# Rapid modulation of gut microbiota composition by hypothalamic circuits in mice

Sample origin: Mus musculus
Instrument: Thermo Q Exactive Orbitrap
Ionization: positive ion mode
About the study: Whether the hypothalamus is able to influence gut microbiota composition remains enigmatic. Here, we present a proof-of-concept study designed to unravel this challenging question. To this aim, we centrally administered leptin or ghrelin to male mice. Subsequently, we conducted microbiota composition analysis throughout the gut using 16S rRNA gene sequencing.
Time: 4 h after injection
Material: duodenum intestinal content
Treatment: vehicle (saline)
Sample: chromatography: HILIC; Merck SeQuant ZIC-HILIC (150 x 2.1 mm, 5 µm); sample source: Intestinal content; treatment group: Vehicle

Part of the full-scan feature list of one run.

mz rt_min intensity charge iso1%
147.0762 3.01 1.2e5 - -
243.1335 3.01 9.6e4 - -
108.0807 3.01 9.6e4 - -
83.0715 3.01 3.8e4 - -
360.3619 3.06 9.1e5 - -
170.1174 3.06 9.0e5 1 10
74.0964 3.06 8.6e5 - -
157.0738 3.06 6.7e5 - -
83.0578 3.06 5.7e5 - -
83.0814 3.06 2.9e5 - -
375.1293 3.06 1.6e5 - -
112.0757 3.06 6.0e4 - -
145.1083 3.06 5.2e4 - -
92.0368 3.06 4.8e4 - -
80.0369 3.06 4.4e4 - -
377.3237 3.06 3.8e4 - -
76.0736 3.11 7.9e5 - -
102.0913 3.11 7.0e5 1 5
134.0955 3.11 5.5e5 - -
286.1759 3.11 5.3e5 - -
264.0534 3.11 3.5e5 - -
283.1031 3.11 2.7e5 - -
281.0799 3.11 1.0e5 - -
131.0814 3.11 5.0e4 - -
304.2763 3.17 8.8e5 - -
83.0629 3.17 7.3e5 - -
84.0574 3.17 7.1e5 - -
290.2842 3.17 6.1e5 - -
91.0517 3.17 5.1e5 - -
343.1970 3.17 3.8e5 1 18
304.2655 3.17 2.6e5 - -
83.0646 3.17 1.6e5 - -
91.0508 3.17 1.5e5 - -
373.2078 3.17 9.6e4 - -
364.1859 3.17 9.0e4 - -
516.2791 3.17 8.9e4 - -
198.0760 3.17 7.8e4 - -
382.2582 3.17 6.3e4 - -
107.0604 3.17 4.8e4 - -
97.0759 3.17 3.7e4 - -
